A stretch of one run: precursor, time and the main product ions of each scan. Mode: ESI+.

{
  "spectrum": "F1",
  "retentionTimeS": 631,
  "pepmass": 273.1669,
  "mzs": [88.0757, 100.0745, 147.0694, 186.0913, 256.2653, 273.1667],
  "intensities": [9, 10, 5, 5, 8, 100]
}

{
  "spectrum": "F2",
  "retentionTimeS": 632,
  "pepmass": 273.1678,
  "mzs": [100.0740, 159.0663, 164.1152, 230.1391, 273.1647],
  "intensities": [6, 11, 4, 10, 100]
}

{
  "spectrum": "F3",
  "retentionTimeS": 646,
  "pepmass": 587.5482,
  "mzs": [90.9767, 117.0950, 149.0216, 158.9643, 226.9542, 240.0551, 355.2819, 473.2318, 519.2625, 521.3798, 543.2043, 585.3990, 585.5317, 587.5473],
  "intensities": [2, 1, 1, 1, 1, 1, 2, 1, 1, 12, 1, 2, 1, 100]
}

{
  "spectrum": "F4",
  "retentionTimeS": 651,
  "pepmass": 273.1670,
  "mzs": [100.0754, 150.0658, 206.0008, 230.1445, 256.2637, 273.1669],
  "intensities": [9, 12, 6, 10, 7, 100]
}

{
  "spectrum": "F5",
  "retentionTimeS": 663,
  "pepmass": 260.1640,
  "mzs": [74.0584, 146.0586, 175.0609, 188.0678, 260.1620],
  "intensities": [3, 3, 52, 4, 100]
}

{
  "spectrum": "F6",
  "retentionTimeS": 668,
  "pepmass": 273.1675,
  "mzs": [70.0639, 90.0890, 126.0887, 141.0516, 150.0675, 230.1373, 254.2488, 273.1653],
  "intensities": [11, 5, 4, 5, 8, 10, 9, 100]
}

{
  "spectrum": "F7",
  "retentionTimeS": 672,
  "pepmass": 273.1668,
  "mzs": [70.0643, 88.0768, 120.0993, 139.0723, 163.0399, 199.1165, 256.2614, 273.1646],
  "intensities": [7, 6, 4, 5, 8, 5, 14, 100]
}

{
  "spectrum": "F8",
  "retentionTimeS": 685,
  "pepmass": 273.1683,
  "mzs": [100.0788, 106.0865, 145.0502, 159.0669, 175.0624, 212.2368, 230.1387, 273.1679],
  "intensities": [11, 11, 11, 12, 9, 5, 10, 100]
}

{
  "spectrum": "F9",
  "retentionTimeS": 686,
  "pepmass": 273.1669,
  "mzs": [70.0648, 102.0881, 106.0873, 175.0618, 216.0261, 230.1384, 273.1672],
  "intensities": [10, 8, 8, 7, 4, 7, 100]
}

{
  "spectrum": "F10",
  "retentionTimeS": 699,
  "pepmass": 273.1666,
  "mzs": [80.9478, 148.0852, 175.0628, 213.1030, 231.1378, 256.2606, 273.1660],
  "intensities": [5, 10, 12, 5, 8, 12, 100]
}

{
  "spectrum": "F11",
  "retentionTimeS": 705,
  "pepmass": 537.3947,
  "mzs": [64.9841, 122.0678, 135.0030, 156.0886, 182.8965, 200.9508, 256.2612, 265.1444, 277.1417, 299.3065, 311.1136, 336.9221, 402.9520, 468.2556, 501.7632, 535.3510, 537.3917],
  "intensities": [1, 1, 1, 1, 1, 9, 1, 1, 1, 1, 1, 1, 1, 1, 1, 1, 100]
}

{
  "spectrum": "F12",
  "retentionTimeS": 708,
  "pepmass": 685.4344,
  "mzs": [107.9661, 158.9622, 200.9500, 204.0593, 226.9482, 237.0995, 311.2864, 366.8740, 537.4034, 627.3829, 639.0887, 674.1086, 683.5351, 685.4301],
  "intensities": [1, 1, 2, 1, 1, 1, 1, 1, 1, 1, 1, 1, 2, 100]
}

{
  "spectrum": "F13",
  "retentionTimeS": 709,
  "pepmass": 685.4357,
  "mzs": [158.9662, 197.0787, 537.3990, 683.4354, 685.4334],
  "intensities": [1, 1, 1, 2, 100]
}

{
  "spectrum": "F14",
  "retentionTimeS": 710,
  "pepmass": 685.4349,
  "mzs": [684.4227, 685.4328],
  "intensities": [1, 100]
}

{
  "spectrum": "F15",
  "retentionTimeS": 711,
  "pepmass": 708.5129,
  "mzs": [132.9867, 158.9625, 200.9510, 226.9515, 244.9814, 311.2987, 383.1407, 439.2000, 495.2645, 496.2700, 551.3259, 552.3291, 555.5787, 592.3860, 607.3878, 608.3919, 611.6749, 620.3936, 641.3175, 663.4507, 665.4571, 669.2104, 697.2690, 706.4837, 708.5027],
  "intensities": [1, 1, 2, 2, 1, 1, 2, 10, 63, 18, 90, 27, 1, 1, 100, 55, 1, 1, 1, 98, 9, 1, 1, 2, 4]
}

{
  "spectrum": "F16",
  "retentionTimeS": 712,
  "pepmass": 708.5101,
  "mzs": [200.9520, 216.9237, 352.9174, 439.2029, 495.2649, 551.3275, 552.3297, 607.3879, 609.3962, 643.5271, 663.4510, 664.4547, 665.4578, 666.4636, 691.2631, 708.5067],
  "intensities": [3, 1, 1, 9, 51, 72, 26, 81, 6, 1, 100, 39, 8, 1, 1, 5]
}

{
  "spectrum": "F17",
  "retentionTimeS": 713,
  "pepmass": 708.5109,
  "mzs": [200.9532, 226.9504, 352.9081, 439.2056, 440.2098, 495.2675, 551.3304, 553.3395, 607.3931, 608.3962, 609.3987, 643.5317, 663.4549, 665.4617, 676.9014, 706.4193, 708.5132],
  "intensities": [2, 2, 1, 15, 4, 81, 89, 6, 100, 33, 8, 2, 97, 9, 1, 1, 4]
}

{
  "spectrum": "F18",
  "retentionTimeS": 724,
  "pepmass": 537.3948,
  "mzs": [102.0883, 158.9674, 200.9513, 226.9515, 311.2997, 353.2582, 497.2816, 535.4584, 537.3950],
  "intensities": [2, 3, 45, 4, 2, 2, 2, 2, 100]
}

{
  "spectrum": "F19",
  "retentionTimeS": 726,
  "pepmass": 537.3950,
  "mzs": [64.9760, 135.0013, 191.0706, 200.9527, 267.1129, 284.2982, 336.9280, 349.2802, 400.1934, 437.2860, 454.1969, 497.2774, 535.4619, 537.3932],
  "intensities": [5, 5, 3, 33, 2, 2, 3, 2, 2, 2, 2, 5, 5, 100]
}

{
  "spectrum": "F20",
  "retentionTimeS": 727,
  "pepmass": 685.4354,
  "mzs": [135.0053, 200.9508, 218.9222, 226.9505, 230.9428, 233.1180, 244.9761, 297.0848, 318.1321, 343.1440, 351.2549, 379.2517, 390.3349, 589.3691, 619.4338, 639.4352, 651.8837, 670.6510, 685.4357],
  "intensities": [3, 2, 1, 4, 1, 1, 1, 1, 1, 1, 1, 1, 1, 1, 1, 1, 1, 1, 100]
}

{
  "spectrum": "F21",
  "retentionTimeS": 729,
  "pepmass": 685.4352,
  "mzs": [123.0406, 200.9517, 216.9184, 226.9500, 244.9760, 267.1112, 281.9464, 323.1554, 336.9165, 421.8990, 497.2789, 627.3618, 650.4160, 683.1544, 683.4375, 685.4290],
  "intensities": [1, 3, 1, 2, 1, 1, 1, 1, 1, 1, 1, 1, 1, 1, 2, 100]
}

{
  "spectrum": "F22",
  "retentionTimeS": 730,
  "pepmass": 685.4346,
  "mzs": [90.9757, 140.0886, 200.9534, 226.9496, 261.0722, 270.9732, 299.1115, 336.9171, 342.9651, 353.9173, 453.4176, 504.8124, 601.2357, 645.9388, 650.9698, 662.0747, 683.4210, 685.4324],
  "intensities": [3, 2, 2, 4, 1, 1, 1, 1, 1, 1, 1, 1, 1, 1, 1, 1, 1, 100]
}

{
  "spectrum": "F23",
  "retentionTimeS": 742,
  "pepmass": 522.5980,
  "mzs": [124.0903, 132.9926, 165.0169, 200.9507, 252.9615, 270.3197, 319.0568, 331.1488, 457.3275, 488.8386, 520.2781, 522.6017],
  "intensities": [1, 1, 1, 1, 1, 3, 1, 1, 1, 1, 2, 100]
}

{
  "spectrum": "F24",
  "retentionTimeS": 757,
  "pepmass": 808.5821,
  "mzs": [86.0951, 95.0836, 121.0983, 135.1178, 146.9806, 148.9840, 158.9629, 172.9801, 200.9500, 226.9491, 240.9699, 265.2516, 310.9268, 336.9256, 378.9178, 404.9118, 467.2504, 468.8445, 472.8946, 504.3314, 603.5302, 608.3293, 625.5117, 627.5150, 749.5018, 750.5069, 751.5037, 808.5754],
  "intensities": [13, 2, 3, 3, 99, 2, 5, 2, 10, 8, 2, 6, 2, 10, 2, 3, 6, 1, 2, 2, 22, 1, 62, 5, 53, 25, 7, 100]
}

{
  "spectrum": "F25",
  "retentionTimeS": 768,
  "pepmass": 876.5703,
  "mzs": [86.0957, 87.0985, 107.0773, 146.9825, 158.9626, 200.9492, 226.9523, 265.2579, 310.9261, 340.9550, 404.9128, 436.8921, 504.3480, 527.3352, 603.5347, 625.5148, 630.8324, 682.8420, 749.5098, 808.5814, 809.5851, 811.5857, 876.5694],
  "intensities": [5, 2, 1, 22, 2, 1, 4, 1, 2, 1, 3, 1, 2, 1, 8, 22, 1, 1, 32, 100, 44, 4, 4]
}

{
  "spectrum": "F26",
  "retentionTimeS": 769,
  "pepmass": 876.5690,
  "mzs": [86.0973, 146.9816, 265.2499, 322.2791, 404.8603, 504.8880, 526.3243, 604.5345, 625.5169, 750.5112, 808.5797, 874.7468, 876.5723],
  "intensities": [4, 33, 2, 1, 3, 1, 2, 5, 19, 18, 100, 2, 2]
}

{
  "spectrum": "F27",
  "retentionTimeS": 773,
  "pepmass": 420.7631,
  "mzs": [70.0633, 86.0954, 96.9729, 124.9980, 134.8943, 137.0014, 153.0345, 163.0163, 166.0616, 178.9183, 181.0252, 193.0664, 225.0562, 237.9896, 240.0619, 247.2400, 258.1070, 335.1641, 337.1806, 338.1844, 355.1924, 361.2346],
  "intensities": [6, 13, 9, 20, 5, 5, 6, 42, 10, 8, 16, 7, 7, 11, 5, 10, 6, 42, 100, 16, 8, 5]
}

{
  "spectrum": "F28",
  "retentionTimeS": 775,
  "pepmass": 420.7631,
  "mzs": [86.0963, 125.0009, 139.0213, 163.0157, 167.9891, 171.9751, 175.0172, 181.0250, 185.0089, 193.0666, 195.0100, 195.9471, 206.9276, 225.0571, 237.9926, 240.0988, 246.8629, 260.8776, 280.1420, 307.1541, 312.0299, 333.1501, 335.1712, 337.1836, 355.1859, 375.2558],
  "intensities": [24, 8, 3, 21, 2, 2, 2, 6, 2, 8, 3, 4, 3, 3, 15, 6, 5, 5, 4, 2, 3, 9, 24, 100, 5, 3]
}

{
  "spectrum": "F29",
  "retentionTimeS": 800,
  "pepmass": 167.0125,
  "mzs": [64.9766, 84.9597, 90.9928, 106.0047, 114.9651, 124.0865],
  "intensities": [5, 100, 7, 18, 6, 46]
}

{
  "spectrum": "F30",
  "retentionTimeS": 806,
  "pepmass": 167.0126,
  "mzs": [84.9597, 106.0045, 124.0885],
  "intensities": [100, 12, 11]
}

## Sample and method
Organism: Pseudomonas aeruginosa
MS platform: impact HD
Study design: Seven Pseudomonas aeruginosa strains (two lab strains and five cystic fibrosis clinical isolates) were grown in dialyzed mucin artificial sputum medium (SCFM2) and profiled by LC-MS/MS. The aim was to compare secondary metabolite production across strains, such as acyl putrescines, rhamnolipids and phenazines.
Extract: ethyl acetate:methanol 1:1
Medium: dialyzed bovine submaxillary mucin SCFM2 artificial sputum medium
Time: 48 h
Strain: nmFLRO1
Origin: cystic fibrosis clinical isolate
Study: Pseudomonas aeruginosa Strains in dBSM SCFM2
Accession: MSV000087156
